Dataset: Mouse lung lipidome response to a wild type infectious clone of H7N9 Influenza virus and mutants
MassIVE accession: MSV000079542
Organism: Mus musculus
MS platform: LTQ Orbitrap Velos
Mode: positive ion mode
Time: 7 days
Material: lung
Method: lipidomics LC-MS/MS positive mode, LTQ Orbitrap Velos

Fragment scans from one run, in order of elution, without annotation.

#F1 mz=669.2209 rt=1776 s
Peak m/z: 341.3098 484.4154 557.2744 571.5554 587.4656 588.5131 606.6139 611.3818 613.3942 624.4509 625.4686 650.7037 651.5349 652.4564
Intensity: 0.20 0.46 0.21 0.98 0.38 0.23 0.27 0.30 0.62 0.23 0.24 0.57 1.00 0.46

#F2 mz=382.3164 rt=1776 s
Peak m/z: 103.0754 323.2250 324.3463 325.3607
Intensity: 1.00 0.09 0.04 0.04

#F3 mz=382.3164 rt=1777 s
Peak m/z: 103.0538 175.0526 323.2248 337.2458 346.3734 364.3570 365.3103
Intensity: 1.00 0.54 0.08 0.24 0.04 0.25 0.09

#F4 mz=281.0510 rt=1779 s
Peak m/z: 99.1134 123.0791 151.1402 153.0790 155.1832 207.1234 221.1644 223.1920 235.2010 239.1178 245.2664 253.0972 263.1614 264.1596
Intensity: 0.05 0.07 0.05 0.06 0.05 0.09 0.15 0.09 0.08 0.09 0.13 0.06 1.00 0.12

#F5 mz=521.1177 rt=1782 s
Peak m/z: 184.1649 223.0493 281.0281 282.1074 297.0166 299.0888 337.2846 445.1703 459.2846 476.5654 477.3874 503.3754 504.3402 505.3788
Intensity: 0.12 0.13 0.26 0.21 0.11 0.10 0.11 0.97 0.63 0.10 0.43 0.37 1.00 0.14

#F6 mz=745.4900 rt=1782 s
Peak m/z: 128.9306 134.0580 149.1606 163.1899 164.1387 177.1364 184.0733 185.0768 219.1739 255.8177 463.2294 528.3286 595.8453 745.4802
Intensity: 0.06 0.05 0.05 0.05 0.05 0.06 1.00 0.12 0.09 0.05 0.06 0.07 0.06 0.52

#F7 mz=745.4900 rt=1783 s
Peak m/z: 184.1575 219.0634 560.5901 602.3783 603.5677 604.6992 647.5439 660.3090 672.5211 682.4418 689.5215 727.5946 728.5586 745.4843
Intensity: 0.14 1.00 0.09 0.07 0.08 0.16 0.10 0.11 0.09 0.15 0.14 0.31 0.44 0.55

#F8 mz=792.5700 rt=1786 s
Peak m/z: 605.6763 606.7089 607.6300 651.6370 652.5541 774.5806
Intensity: 0.14 0.18 1.00 0.10 0.05 0.13

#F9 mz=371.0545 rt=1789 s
Peak m/z: 128.9740 146.9876 194.9676 241.1006 259.1313 294.9527 310.9983 325.3207 328.9225 352.9884 355.0577
Intensity: 0.09 0.07 0.23 0.10 0.36 0.12 0.16 0.04 1.00 0.24 0.76

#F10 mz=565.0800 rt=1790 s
Peak m/z: 195.1185 341.2116 355.3203 371.0865 419.2070 461.4191 477.2060 505.3449 507.3513 520.3350 546.5969 547.4782 548.4156 549.2181
Intensity: 0.08 0.13 0.07 1.00 0.07 0.08 0.13 0.14 0.15 0.08 0.23 0.52 0.18 0.11

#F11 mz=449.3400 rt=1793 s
Peak m/z: 291.2234 313.1940 337.2009 345.1891 361.2691 386.3218 389.2404 390.2600 391.3141 403.3110 404.2437 431.3036 432.3901 433.2308
Intensity: 0.07 0.08 0.06 0.06 0.09 0.10 0.22 0.08 0.18 0.14 0.40 1.00 0.19 0.23

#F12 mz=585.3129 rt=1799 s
Peak m/z: 194.9732 373.0254 455.3622 497.1516 509.4008 522.5514 524.4112 525.2579 527.4105 540.4266 541.1802 549.2732 567.3364 568.3969
Intensity: 1.00 0.09 0.09 0.08 0.09 0.15 0.10 0.08 0.16 0.15 0.08 0.13 0.51 0.20

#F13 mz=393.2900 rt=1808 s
Peak m/z: 113.0833 114.0829 148.9525 149.9506 150.9886 167.0780 167.9652 168.9521 262.1406 263.2090 279.1121 280.1710 281.1324 375.2507
Intensity: 0.38 0.30 0.69 0.76 0.44 0.13 0.14 0.12 0.16 0.14 0.17 0.69 1.00 0.32

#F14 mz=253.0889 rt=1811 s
Peak m/z: 137.1547 165.2036 169.0779 175.0895 177.0677 179.0781 193.1541 195.0950 197.1620 207.1635 210.1167 211.0401 217.2021 235.1585
Intensity: 0.06 0.07 0.05 0.04 0.05 0.05 0.15 0.41 0.06 0.08 0.06 0.58 0.21 1.00

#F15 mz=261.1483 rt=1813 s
Peak m/z: 129.1263 187.1807 203.1283 215.1716 216.1231 219.2308 230.7930 233.2324 243.1230 244.1177
Intensity: 0.12 0.10 0.10 0.14 0.06 0.04 0.05 0.07 1.00 0.20

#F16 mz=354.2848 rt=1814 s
Peak m/z: 103.0216 175.0305 266.9150 309.2838 336.2537 337.2064
Intensity: 1.00 0.73 0.14 0.04 0.10 0.39

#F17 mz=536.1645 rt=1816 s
Peak m/z: 147.0656 149.0449 167.0554 221.0844 223.0635 225.0426 239.0949 281.0512 299.0619 326.9654 341.0182 344.9763 359.0281 415.0365
Intensity: 0.06 0.71 0.14 0.14 0.08 0.09 0.05 0.79 1.00 0.09 0.08 0.35 0.12 0.13

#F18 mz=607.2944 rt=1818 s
Peak m/z: 216.9221 323.2086 413.2595
Intensity: 0.14 0.13 1.00

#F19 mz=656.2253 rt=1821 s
Peak m/z: 206.9700 222.9781 297.0418 355.0352 371.0670 445.0958 593.1187 638.3986
Intensity: 0.08 0.24 0.04 0.41 1.00 0.63 0.40 0.06

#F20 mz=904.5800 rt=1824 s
Peak m/z: 599.6135 605.5847 620.4795 719.6135 817.5834 818.6135 819.6479 845.6334 846.5642 859.6000 860.5984 872.6169 886.5413 887.8641
Intensity: 0.12 0.11 0.12 0.17 1.00 0.28 0.10 0.12 0.10 0.10 0.10 0.12 0.59 0.33

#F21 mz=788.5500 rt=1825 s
Peak m/z: 184.0459 603.5807 770.6611
Intensity: 0.15 1.00 0.19

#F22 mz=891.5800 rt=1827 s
Peak m/z: 219.1426 440.2287 506.1803 524.3744 607.2985 653.5242 706.6979 770.6777 804.5837 831.6388 833.4229 845.6106 861.5669 873.5419
Intensity: 0.65 0.26 0.41 0.47 0.35 0.32 0.90 0.28 0.47 0.31 0.32 0.23 1.00 1.00

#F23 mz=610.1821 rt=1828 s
Peak m/z: 149.0449 221.0842 239.0948 266.9991 281.0511 285.0097 299.0617 344.9756 355.0699 400.9844 415.0367 418.9956
Intensity: 0.17 0.29 0.13 0.05 0.16 0.30 0.20 0.05 1.00 0.12 0.09 0.07

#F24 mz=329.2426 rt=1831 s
Peak m/z: 98.9842 116.9681 174.9919 176.9885 183.0628 195.0358 197.0778 255.1203 268.2637 268.9501 329.2429
Intensity: 0.31 0.02 0.03 0.01 0.01 0.11 0.01 0.02 0.04 0.02 1.00

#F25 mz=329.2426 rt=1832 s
Peak m/z: 123.0614 175.0709 176.9522 250.9570 252.9430 253.9306 255.1068 268.2224 269.2297 284.1127 311.1221 312.0804
Intensity: 0.04 0.08 0.06 0.54 1.00 0.09 0.09 0.15 0.06 0.12 0.36 0.09

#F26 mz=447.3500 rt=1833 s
Peak m/z: 85.0926 99.0876 141.0589 149.0275 289.0883 307.1647 343.0723 387.2491 388.3331 402.2483 411.2922 429.3661 430.2620 431.0844
Intensity: 0.15 0.15 0.68 0.10 1.00 0.34 0.06 0.07 0.08 0.22 0.06 0.35 0.08 0.78

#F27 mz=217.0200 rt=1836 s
Peak m/z: 114.1113 115.0636 129.0054 155.0619 157.1799 158.0558 161.1280 173.0881 173.9121 175.2157 176.0294 185.1642 199.0883 200.0984
Intensity: 0.10 0.07 0.17 0.66 0.76 0.16 0.07 0.78 0.07 0.28 0.77 0.09 1.00 0.16

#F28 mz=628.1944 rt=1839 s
Peak m/z: 222.8794 341.2848 342.3505 355.1649 371.1103 547.2805 565.4366 568.4437 570.3019 583.3428 593.1070 610.2570 611.4212
Intensity: 0.04 1.00 0.33 0.06 0.12 0.07 0.07 0.10 0.10 0.05 0.04 0.24 0.13

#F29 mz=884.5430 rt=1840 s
Peak m/z: 184.0730 465.2338 513.2347 797.5049
Intensity: 0.29 0.06 0.11 1.00

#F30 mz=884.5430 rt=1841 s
Peak m/z: 666.3593 699.5314 797.5173 798.4053 866.5948
Intensity: 0.04 0.25 1.00 0.06 0.26

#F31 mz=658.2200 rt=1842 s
Peak m/z: 223.0158 225.0713 355.0893 357.0988 371.1166 372.1419 373.1090 445.2088 446.2560 447.1035 595.1647 613.4416 640.4831 641.6290
Intensity: 0.26 0.14 0.23 0.42 0.67 0.36 1.00 0.16 0.14 0.39 0.83 0.15 0.18 0.29

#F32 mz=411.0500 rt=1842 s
Peak m/z: 217.0177 285.0096 327.0785 329.2428
Intensity: 1.00 0.06 0.06 0.18

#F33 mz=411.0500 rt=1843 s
Peak m/z: 216.9706 329.2276 355.0936 393.1806
Intensity: 1.00 0.10 0.13 0.12

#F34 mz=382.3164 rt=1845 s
Peak m/z: 103.1202 175.0356 322.1691 323.1623 337.2454 341.1965 346.1955 364.2018 365.1950
Intensity: 1.00 0.48 0.07 0.17 0.27 0.10 0.12 0.67 0.17

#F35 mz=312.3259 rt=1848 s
Peak m/z: 152.0788 183.0778 198.1501 227.1657 235.0094 249.1603 253.2008 256.1297 267.2180 270.1432 276.1649 294.2307 295.2199 312.3275
Intensity: 0.03 0.06 0.04 0.04 0.03 0.03 0.03 0.03 0.12 0.07 0.08 0.45 0.27 1.00

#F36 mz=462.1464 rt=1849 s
Peak m/z: 399.2351 417.3350 444.4463 445.1338
Intensity: 0.07 0.07 0.16 1.00

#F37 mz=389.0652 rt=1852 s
Peak m/z: 137.1152 203.1878 207.2170 259.2062 267.3188 279.2472 325.1900 326.1585 329.1607 333.1417 343.1965 344.1891 371.2802 372.1735
Intensity: 0.10 0.09 0.10 0.14 0.08 0.24 0.14 0.19 0.27 0.19 0.16 0.46 1.00 0.20

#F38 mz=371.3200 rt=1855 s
Peak m/z: 111.0145 128.9981 147.0131 195.0106 241.1433 259.1679 259.8379 329.0261 355.0838
Intensity: 0.04 0.31 0.27 0.04 0.32 1.00 0.07 0.17 0.06

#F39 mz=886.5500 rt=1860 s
Peak m/z: 341.3438 625.5774 626.5415 679.6682 683.6211 701.6428 798.7618 799.6615 826.4702 827.9919 850.5924 854.6399 868.5886 869.4873
Intensity: 0.07 0.16 1.00 0.05 0.06 0.59 0.14 0.43 0.06 0.14 0.17 0.05 0.74 0.06

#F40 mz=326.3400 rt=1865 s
Peak m/z: 256.2631 326.3417
Intensity: 0.01 1.00

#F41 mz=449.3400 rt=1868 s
Peak m/z: 142.1404 295.3068 330.3562 351.3340 386.2405 389.3540 391.2874 393.2266 403.3983 404.2498 413.4255 431.4086 432.5130 433.2957
Intensity: 0.06 0.08 0.07 0.06 0.07 0.36 0.09 0.08 0.10 0.32 0.07 1.00 0.23 0.09

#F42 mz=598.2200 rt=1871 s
Peak m/z: 371.0634 372.0739 373.1167 505.1404 520.2291 521.1339 521.7766
Intensity: 0.12 0.10 0.33 0.08 0.08 1.00 0.05

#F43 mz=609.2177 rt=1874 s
Peak m/z: 355.0843 501.0654 533.3132 535.3810 546.5719 549.4904 551.3304 562.8915 563.6346 564.7775 573.5035 590.6532 591.4837 592.4813
Intensity: 0.23 0.23 0.25 0.27 0.48 0.32 0.38 0.26 0.52 0.45 0.45 0.84 1.00 0.77

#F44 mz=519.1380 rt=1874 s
Peak m/z: 147.0658 149.0449 167.0554 221.0839 223.0641 225.0428 239.0945 281.0513 299.0619 326.9651 341.0131 344.9769 359.0281 415.0370
Intensity: 0.05 0.64 0.13 0.15 0.06 0.04 0.08 0.82 1.00 0.10 0.07 0.36 0.13 0.20

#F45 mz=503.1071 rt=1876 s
Peak m/z: 147.0657 149.0449 167.0554 221.0842 239.0945 281.0512 299.0619 326.9659 341.0180 344.9763 359.0287 415.0367
Intensity: 0.09 1.00 0.19 0.21 0.10 0.63 0.81 0.14 0.14 0.48 0.19 0.40

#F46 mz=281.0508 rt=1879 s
Peak m/z: 105.0982 151.0684 165.1497 206.2349 217.1331 221.1612 222.9669 225.1848 235.2216 239.1612 245.2102 253.1903 263.1469 264.2863
Intensity: 0.07 0.09 0.05 0.07 0.06 0.22 0.06 0.06 0.16 0.06 0.26 0.05 1.00 0.09

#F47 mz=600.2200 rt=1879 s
Peak m/z: 372.0982 373.0635 374.0718 375.0602 507.1376 522.2379 523.1546
Intensity: 0.04 0.20 0.10 0.19 0.06 0.14 1.00

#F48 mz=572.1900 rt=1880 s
Peak m/z: 373.2029 374.1505 375.1314 523.1007 554.3962 555.2917
Intensity: 0.17 0.06 0.15 1.00 0.06 0.10

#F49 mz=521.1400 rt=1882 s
Peak m/z: 281.0719 282.0670 283.0677 502.4288 503.5053 505.1513
Intensity: 0.25 0.13 0.30 0.05 0.05 1.00

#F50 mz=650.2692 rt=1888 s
Peak m/z: 184.0594 239.1538 465.4247 519.1344 552.5672 555.0784 573.2405 587.5998 590.5245 605.5505 614.3170 631.8389 632.4777 633.3631
Intensity: 0.25 0.22 0.37 0.69 0.18 0.20 0.27 0.50 0.22 1.00 0.25 0.44 0.99 0.30

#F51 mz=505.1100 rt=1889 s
Peak m/z: 149.0448 150.0437 151.0416 167.0555 221.0841 281.0517 282.0519 283.0482 299.0619 300.0621 301.0589 346.9742 361.0259 417.0349
Intensity: 1.00 0.15 0.30 0.20 0.13 0.29 0.14 0.38 0.38 0.15 0.45 0.34 0.16 0.45

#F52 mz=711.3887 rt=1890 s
Peak m/z: 347.2342 348.1690 365.1436 489.9587 523.1860 526.4954 581.2769 613.6773 622.3815 648.6013 653.4161 666.4539 693.4294 694.4365
Intensity: 0.11 0.14 0.12 0.07 0.08 0.08 0.10 0.26 0.08 0.12 1.00 0.11 0.44 0.16

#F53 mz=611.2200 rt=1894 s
Peak m/z: 281.0671 355.0346 356.0263 357.0404 490.1628 506.2734 553.3948 565.4247 566.5068 578.1791 592.4823 593.6740
Intensity: 0.04 0.76 1.00 0.04 0.04 0.08 0.06 0.06 0.07 0.09 0.04 0.15

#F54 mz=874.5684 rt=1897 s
Peak m/z: 671.6024 689.6780 702.5656 756.6239 787.5220 800.4259 814.8848 815.7394 824.5837 831.4415 838.7506 842.6361 856.6276 857.5884
Intensity: 0.05 1.00 0.12 0.17 0.16 0.08 0.04 0.08 0.20 0.05 0.13 0.25 0.36 0.11

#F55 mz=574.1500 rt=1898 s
Peak m/z: 317.1614 375.1964 389.4290 417.7018 469.2876 511.4395 525.0126 529.4155 555.6566 556.4802 557.4667 565.8359
Intensity: 0.18 0.23 0.35 0.13 0.21 0.16 0.77 0.69 0.33 1.00 0.16 0.14

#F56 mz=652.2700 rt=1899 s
Peak m/z: 185.0331 341.2674 467.4404 511.4358 521.3027 535.4561 567.4069 589.5640 592.5721 594.4390 596.4813 607.3351 634.4344 635.4763
Intensity: 0.09 0.49 0.83 0.17 0.32 0.09 0.09 0.19 0.10 0.14 0.12 0.45 1.00 0.27

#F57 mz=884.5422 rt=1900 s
Peak m/z: 184.0729 465.2360 513.2327 797.5049
Intensity: 0.31 0.09 0.11 1.00

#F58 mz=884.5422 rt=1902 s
Peak m/z: 699.6492 797.5703 798.6086 848.6237 852.6772 866.7152 867.7312
Intensity: 0.29 1.00 0.08 0.06 0.05 0.17 0.04

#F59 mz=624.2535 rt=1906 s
Peak m/z: 221.0595 295.0933 369.1908 439.3227 483.3988 519.2267 543.5667 561.4361 564.4406 566.3572 579.4753 605.7767 606.4379 607.4350
Intensity: 0.14 0.11 0.13 1.00 0.29 0.19 0.13 0.46 0.14 0.20 0.35 0.29 0.76 0.25

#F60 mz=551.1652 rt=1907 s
Peak m/z: 239.2694 332.1390 333.1981 401.0256 463.5028 491.4577 493.3537 495.2870 506.5003 515.4046 532.3596 533.4066 534.2925 542.7641
Intensity: 0.32 0.34 0.38 0.36 0.29 0.27 0.26 0.20 0.26 0.19 0.42 1.00 0.31 0.18

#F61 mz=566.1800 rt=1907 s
Peak m/z: 104.1070 133.0090 184.0731 186.0223 223.0634 379.7860 474.7511 548.3989 551.6152
Intensity: 0.48 0.04 1.00 0.05 0.10 0.04 0.04 0.10 0.05

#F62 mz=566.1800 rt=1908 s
Peak m/z: 184.0571 223.0382 281.0588 297.0514 298.9844 372.0517 425.4420 503.3387 506.2010 520.9814 521.5983 547.4836 548.3967 549.3059
Intensity: 0.07 0.11 0.18 0.12 0.17 0.11 0.05 0.10 0.08 1.00 0.05 0.10 0.47 0.08

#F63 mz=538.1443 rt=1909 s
Peak m/z: 104.1071 149.0449 151.0398 167.0575 184.0736 281.0508 282.0519 283.0479 299.0620 300.0610 301.0592 361.0264 417.0339 419.8484
Intensity: 1.00 0.34 0.07 0.07 0.12 0.31 0.09 0.31 0.31 0.16 0.42 0.11 0.33 0.08

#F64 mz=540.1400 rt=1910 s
Peak m/z: 283.0800 285.2310 301.0568 419.4320 459.5038 477.5197 495.2951 505.3334 507.2432 521.6246 522.6050 523.2673
Intensity: 0.10 0.05 0.05 0.04 0.08 0.36 0.27 0.05 0.15 0.16 0.61 1.00

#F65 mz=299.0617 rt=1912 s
Peak m/z: 99.9056 108.0127 121.1010 127.9062 135.0338 139.9169 156.0903 223.7734
Intensity: 0.80 1.00 0.85 0.91 0.83 0.77 0.94 0.84

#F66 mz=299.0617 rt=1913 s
Peak m/z: 199.0810 207.0878 211.1317 217.1717 221.1624 239.1741 243.1353 253.3052 254.2186 257.2037 263.1998 279.2845 281.2561 283.1170
Intensity: 0.14 0.07 0.08 0.08 0.07 0.21 0.12 0.06 0.07 0.20 0.19 0.07 1.00 0.41

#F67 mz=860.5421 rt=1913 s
Peak m/z: 110.0211 119.0852 120.9661 124.9997 184.0732 207.9978 772.9413 773.5027
Intensity: 0.04 0.04 0.33 0.04 1.00 0.65 0.04 0.17

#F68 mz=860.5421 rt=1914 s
Peak m/z: 208.0490 653.6802 657.7360 673.6473 674.6052 675.5692 719.6389 720.6133 773.5861 801.5416 824.7001 828.6045 842.6149 843.7064
Intensity: 0.11 0.17 0.05 0.06 0.06 1.00 0.09 0.09 0.64 0.12 0.11 0.08 0.60 0.14

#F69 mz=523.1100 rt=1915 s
Peak m/z: 222.9904 225.0471 280.9944 282.0467 282.9503 297.0460 299.0147 300.9786 459.3390 477.4571 478.4138 504.4114 505.2529 507.1144
Intensity: 0.44 0.26 0.50 0.27 1.00 0.18 0.56 0.26 0.19 0.20 0.17 0.43 0.97 0.54

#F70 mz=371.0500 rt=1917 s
Peak m/z: 116.9680 195.0358 268.9496 285.0097 310.9968 329.0074 353.0437 355.0697 371.0546
Intensity: 0.15 1.00 0.09 0.05 0.10 0.11 0.04 0.05 0.05

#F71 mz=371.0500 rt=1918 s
Peak m/z: 128.9685 147.0228 194.9496 241.1027 259.1302 295.0632 311.0652 328.9679 352.9747 354.9941
Intensity: 0.07 0.07 0.12 0.11 0.31 0.06 0.06 0.50 0.12 1.00

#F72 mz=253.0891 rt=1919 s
Peak m/z: 141.1748 151.1284 169.1180 179.1248 193.0647 195.0178 197.1667 207.2040 211.0605 225.2270 235.1841 236.1056
Intensity: 0.08 0.07 0.10 0.08 0.16 0.70 0.06 0.12 0.86 0.08 1.00 0.08

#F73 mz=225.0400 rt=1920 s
Peak m/z: 165.1093 183.0512 189.1928 197.2196 207.2045 208.9868
Intensity: 0.06 0.22 0.06 0.05 0.48 1.00

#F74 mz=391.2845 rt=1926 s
Peak m/z: 113.0419 148.9662 166.9684 260.9990 279.1121 373.2006
Intensity: 0.30 1.00 0.22 0.25 0.94 0.05

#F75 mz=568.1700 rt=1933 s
Peak m/z: 223.0132 283.1006 301.2097 371.1754 419.4463 483.3308 487.3600 505.2059 519.0071 522.3353 523.2790 532.3531 550.4138 551.5388
Intensity: 0.06 0.09 0.06 0.23 0.07 0.06 0.05 0.24 0.69 0.17 1.00 0.06 0.14 0.12

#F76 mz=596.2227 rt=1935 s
Peak m/z: 371.0470 455.4004 503.1086 519.1172 533.4564 551.4559 578.5726 579.4971
Intensity: 0.41 0.05 0.05 1.00 0.06 0.04 0.04 0.15

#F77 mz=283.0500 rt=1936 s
Peak m/z: 123.1484 141.1133 177.1140 209.1398 223.1174 225.1083 227.0358 237.2145 241.1212 247.1584 248.2140 265.1302 266.2588 267.0612
Intensity: 0.07 0.05 0.07 0.07 0.09 0.05 0.14 0.07 0.05 0.33 0.05 1.00 0.05 0.56

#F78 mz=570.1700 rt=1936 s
Peak m/z: 299.2412 371.2533 385.2630 465.2911 483.5134 489.4627 493.5560 507.2955 521.1507 524.2337 525.1089 535.3322 552.2983 553.3804
Intensity: 0.14 0.29 0.48 0.30 0.18 0.22 0.18 0.71 0.93 0.25 0.97 0.27 1.00 0.98

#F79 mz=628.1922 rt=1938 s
Peak m/z: 203.0899 269.2273 341.2458 342.2866 489.0405 505.2015 565.4596 583.5042 610.5053 611.5541
Intensity: 0.05 0.06 1.00 0.27 0.10 0.13 0.10 0.04 0.07 0.08

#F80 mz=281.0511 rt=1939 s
Peak m/z: 94.0708 123.1125 125.1613 135.0503 169.0915 181.0499 205.0797 217.1423 221.1111 227.1343 235.0944 239.2741 245.1418 263.1727
Intensity: 0.04 0.13 0.05 0.05 0.16 0.11 0.05 0.08 0.17 0.06 0.08 0.09 0.06 1.00

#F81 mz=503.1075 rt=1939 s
Peak m/z: 147.0656 149.0448 167.0552 221.0840 239.0946 281.0511 299.0617 326.9658 341.0179 344.9762 359.0285 415.0365
Intensity: 0.09 1.00 0.19 0.20 0.08 0.71 0.89 0.14 0.16 0.41 0.19 0.39

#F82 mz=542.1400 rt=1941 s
Peak m/z: 367.1875 412.1051 456.7271 478.4892 479.4236 482.5058 484.5817 486.3085 495.4112 497.4173 507.4433 523.4932 524.5846 525.4456
Intensity: 0.07 0.07 0.07 0.10 0.36 0.08 0.13 0.08 0.22 0.39 0.48 0.08 0.52 1.00

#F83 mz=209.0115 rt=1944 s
Peak m/z: 123.0394 135.1264 137.0364 149.0717 151.1695 153.1278 163.1258 165.1735 167.0479 168.1036 173.1499 191.0649 192.0266 192.9247
Intensity: 0.04 0.04 0.05 0.12 0.14 0.05 0.15 0.10 0.23 0.05 0.04 1.00 0.07 0.55

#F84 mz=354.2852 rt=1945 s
Peak m/z: 103.0594 175.0801 266.9964 336.3188 337.2493
Intensity: 1.00 0.68 0.17 0.10 0.36

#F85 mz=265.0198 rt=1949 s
Peak m/z: 149.0004 151.0511 165.1406 189.2371 205.2385 207.1402 209.0495 219.2098 223.1719 229.2765 237.2836 247.1716 248.0066
Intensity: 0.04 0.07 0.05 0.05 0.10 0.07 0.04 0.07 0.08 0.18 0.07 1.00 0.05

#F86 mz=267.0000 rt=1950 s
Peak m/z: 123.1323 151.1733 155.0491 169.1353 179.1652 193.1248 207.1118 209.1941 211.0989 221.0772 231.2663 239.2449 249.2645 250.0224
Intensity: 0.08 0.07 0.08 0.20 0.09 0.08 0.14 0.13 0.23 0.16 0.23 0.09 1.00 0.08

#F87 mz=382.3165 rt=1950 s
Peak m/z: 102.0601 103.0755 131.1387 187.9763
Intensity: 0.04 1.00 0.04 0.04

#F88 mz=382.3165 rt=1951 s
Peak m/z: 103.0212 175.0419 322.2908 323.3734 337.1333 364.2832 365.3752
Intensity: 1.00 0.54 0.04 0.05 0.37 0.27 0.09

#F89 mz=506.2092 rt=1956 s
Peak m/z: 155.0422 280.9931 281.9634 282.9961 284.0553 341.2955 342.3670 371.0432 443.1415 461.2152 487.3539 488.3444 489.5309 490.1627
Intensity: 0.20 0.18 0.39 0.25 0.29 0.73 0.29 0.65 0.17 1.00 0.26 0.46 0.28 0.81

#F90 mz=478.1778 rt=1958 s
Peak m/z: 237.0204 327.8094 348.3322 371.1873 374.1939 404.3391 415.3838 418.3369 420.4629 429.2310 433.2559 434.3377 459.8058 460.7819
Intensity: 0.83 0.07 0.05 0.44 0.05 0.07 0.10 0.05 0.09 0.09 0.62 0.06 0.21 1.00

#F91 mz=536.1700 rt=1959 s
Peak m/z: 147.0658 149.0450 167.0555 221.0844 223.0635 225.0434 239.0948 281.0515 299.0621 326.9666 341.0182 344.9765 359.0289 415.0370
Intensity: 0.06 0.62 0.14 0.12 0.09 0.05 0.05 0.79 1.00 0.08 0.10 0.29 0.16 0.33
